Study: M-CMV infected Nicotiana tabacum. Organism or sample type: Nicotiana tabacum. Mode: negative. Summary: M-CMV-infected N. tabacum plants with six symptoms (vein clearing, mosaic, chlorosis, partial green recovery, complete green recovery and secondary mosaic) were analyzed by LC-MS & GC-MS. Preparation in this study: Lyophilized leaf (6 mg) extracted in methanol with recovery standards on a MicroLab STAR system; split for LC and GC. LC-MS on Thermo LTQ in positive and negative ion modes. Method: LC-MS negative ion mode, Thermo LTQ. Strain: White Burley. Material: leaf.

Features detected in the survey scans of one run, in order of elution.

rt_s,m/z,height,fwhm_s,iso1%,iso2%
373,745.0,3.1e3,4,-,-
373,750.9,2.7e3,10,-,-
373,182.2,2.3e3,9,-,-
373,957.5,2.2e3,7,-,-
373,964.6,2.2e3,4,84,-
373,730.9,2.1e3,6,-,-
373,495.6,1.7e3,4,-,-
373,625.7,1.5e3,3,-,-
373,946.9,1.4e3,4,-,-
373,191.2,1.2e3,9,-,-
373,314.9,1.1e3,6,-,-
373,828.7,1.1e3,4,-,-
373,649.9,1.1e3,4,-,-
373,291.2,1.0e3,5,-,-
373,609.5,9.8e2,6,-,-
373,390.3,5.1e3,2,-,-
373,767.6,4.3e3,4,27,-
373,643.0,3.8e3,2,-,-
373,891.4,3.1e3,11,-,-
373,769.4,2.7e3,2,-,-
373,349.4,2.6e3,3,-,-
373,921.3,2.5e3,4,-,-
373,610.8,2.3e3,3,-,-
373,888.7,2.2e3,3,-,-
373,889.4,2.1e3,2,75,-
373,855.6,1.8e3,13,-,-
373,415.2,1.7e3,7,-,-
373,474.5,1.7e3,4,-,-
373,114.1,1.4e3,33,-,-
373,783.7,1.4e3,4,-,-
373,983.5,1.3e3,7,83,-
373,416.2,1.2e3,3,-,-
373,736.6,1.0e3,4,-,-
374,846.7,4.8e3,8,-,-
374,847.7,4.6e3,6,-,-
374,733.7,4.4e3,3,43,20
374,675.5,4.1e3,3,64,29
374,822.8,4.1e3,2,-,-
374,325.4,4.0e3,4,-,-
374,367.5,3.9e3,2,-,-
374,326.7,3.8e3,2,-,-
374,397.4,3.6e3,3,-,-
374,365.4,3.0e3,2,-,-
374,391.1,2.9e3,3,-,-
374,712.7,2.8e3,6,-,-
374,869.7,2.6e3,8,-,-
374,824.8,2.5e3,2,-,-
374,688.7,2.0e3,5,69,-
374,265.3,2.0e3,4,-,-
374,667.8,1.9e3,3,-,-
374,850.8,1.8e3,4,-,-
374,851.7,1.8e3,4,-,-
374,368.4,1.8e3,3,-,-
374,656.7,1.7e3,7,-,-
374,691.7,1.6e3,2,-,-
374,215.2,1.5e3,12,-,-
374,802.7,1.5e3,5,-,-
374,801.8,1.5e3,15,-,-
374,887.6,1.5e3,11,-,-
374,810.7,1.2e3,5,-,-
374,627.1,1.1e3,4,-,-
374,663.7,1.1e3,9,-,-
374,409.3,1.1e3,3,-,-
374,871.7,1.1e3,6,-,-
374,312.5,1.0e3,5,-,-
374,678.9,8.7e2,2,-,-
374,912.6,4.9e3,7,-,-
374,971.8,4.4e3,6,55,-
374,709.6,4.3e3,3,-,-
374,751.5,3.9e3,4,-,-
374,763.6,2.9e3,4,67,-
374,804.7,2.5e3,5,-,-
374,699.7,2.3e3,3,64,-
374,841.1,2.0e3,6,-,-
374,627.8,1.9e3,3,37,-
374,954.3,1.8e3,3,-,-
374,392.1,1.5e3,4,-,-
374,756.6,1.4e3,3,-,-
374,667.2,1.4e3,4,-,-
374,969.9,1.2e3,3,-,-
374,981.5,9.5e2,3,-,-
374,949.5,8.2e2,3,-,-
374,864.8,8.2e2,4,-,-
374,355.4,4.5e3,4,35,-
374,942.5,3.8e3,5,-,-
374,713.7,3.5e3,5,-,-
374,596.6,1.6e3,9,-,-
374,462.6,1.3e3,4,-,-
374,905.6,1.0e3,5,-,-
374,189.1,9.8e2,17,-,-
374,963.9,9.7e2,4,-,-
374,930.5,9.7e2,3,-,-
374,396.0,9.6e2,4,-,-
374,209.1,9.2e2,21,-,-
374,768.4,8.9e2,5,-,-
374,496.4,8.4e2,3,-,-
374,959.5,7.3e2,4,-,-
374,353.5,5.6e2,3,-,-
375,966.4,1.5e3,4,-,-
375,723.6,1.2e3,2,-,-
375,702.8,8.0e2,2,-,-
375,886.8,6.7e2,5,-,-
375,944.5,6.2e2,3,-,-
375,243.1,3.3e3,4,-,-
375,982.5,5.6e2,4,-,-
376,353.0,9.5e2,2,-,-
376,397.1,5.8e2,4,-,-
376,172.1,1.5e3,21,-,-
376,198.3,1.5e3,9,-,-
376,221.1,1.0e3,16,-,-
376,235.1,7.7e2,16,-,-
376,741.4,6.9e2,2,-,-
376,498.7,6.8e2,4,-,-
376,399.2,6.7e2,3,-,-
376,327.1,5.9e2,15,-,-
376,468.6,5.1e2,4,-,-
377,384.8,9.5e2,5,-,-
377,988.7,8.5e2,4,-,-
377,226.2,6.6e2,17,-,-
377,386.8,6.5e2,8,-,-
377,340.5,5.8e2,3,-,-
377,351.1,5.0e2,6,-,-
377,242.8,3.3e3,9,-,-
377,436.9,7.9e2,6,-,-
377,401.9,6.0e2,9,-,-
378,484.7,1.5e3,6,-,-
378,378.7,9.5e2,6,-,-
378,362.7,8.6e2,5,-,-
378,400.3,7.7e2,3,-,-
378,356.8,3.0e3,9,-,-
378,264.3,1.3e3,4,-,-
378,613.0,8.7e2,8,-,-
378,229.9,8.5e2,3,-,-
378,364.8,7.2e2,12,-,-
379,250.9,2.0e3,14,-,-
379,328.3,1.3e3,4,-,-
379,242.2,1.2e3,10,-,-
379,272.9,1.1e3,7,-,-
379,507.0,8.8e2,6,-,-
379,454.6,7.3e2,5,-,-
379,500.9,5.5e2,5,-,-
379,300.9,5.5e2,4,-,-
379,272.6,1.1e3,10,-,-
379,295.2,9.4e2,9,-,-
380,440.7,1.3e3,6,-,-
380,336.3,6.2e2,2,-,-
380,364.3,5.4e2,6,-,-
380,250.2,1.4e3,27,-,-
380,264.9,1.2e3,4,-,-
380,282.4,7.1e2,10,-,-
380,231.0,6.3e2,25,-,-
380,433.3,5.4e2,5,-,-
381,164.1,4.3e3,27,-,-
381,228.3,9.8e2,15,-,-
381,232.1,9.7e2,20,-,-
381,200.1,8.2e2,21,-,-
381,353.0,5.5e2,10,-,-
381,130.0,1.3e3,27,-,-
381,346.9,5.8e2,8,-,-
381,388.8,5.7e2,16,-,-
381,478.6,5.0e2,6,-,-
382,400.2,7.7e2,4,-,-
382,367.1,6.3e2,4,-,-
382,322.6,5.8e2,4,-,-
382,252.1,5.5e2,12,-,-
383,220.3,9.8e2,10,-,-
384,267.0,8.6e2,13,-,-
384,312.9,5.6e2,7,-,-
384,320.8,5.5e2,5,-,-
384,410.8,4.9e2,4,-,-
385,160.2,1.6e3,13,-,-
385,176.1,5.2e2,25,-,-
385,244.2,1.0e3,4,-,-
385,195.1,7.0e2,17,-,-
386,206.9,1.4e3,14,-,-
386,82.5,7.4e2,5,-,-
387,236.6,1.4e3,7,-,-
387,192.2,7.7e2,17,-,-
387,212.1,7.2e2,19,-,-
388,244.9,6.9e2,26,-,-
388,118.1,1.1e3,22,-,-
389,162.1,1.5e3,30,-,-
389,198.0,1.5e3,22,-,-
389,128.0,1.2e3,28,-,-
389,264.2,5.6e2,12,-,-
390,170.1,1.2e3,17,-,-
390,222.2,8.1e2,4,-,-
390,258.6,7.1e2,16,-,-
391,206.2,9.8e2,14,-,-
391,316.8,6.2e2,18,-,-
391,236.9,1.4e3,8,-,-
392,236.1,5.9e2,10,-,-
393,192.8,1.9e3,28,-,-
393,96.3,2.3e3,5,-,-
393,280.6,6.6e2,4,-,-
394,266.9,5.8e2,4,-,-
394,314.9,5.6e2,3,-,-
395,236.7,1.5e3,15,-,-
395,108.1,6.9e2,43,-,-
396,90.3,3.2e3,11,-,-
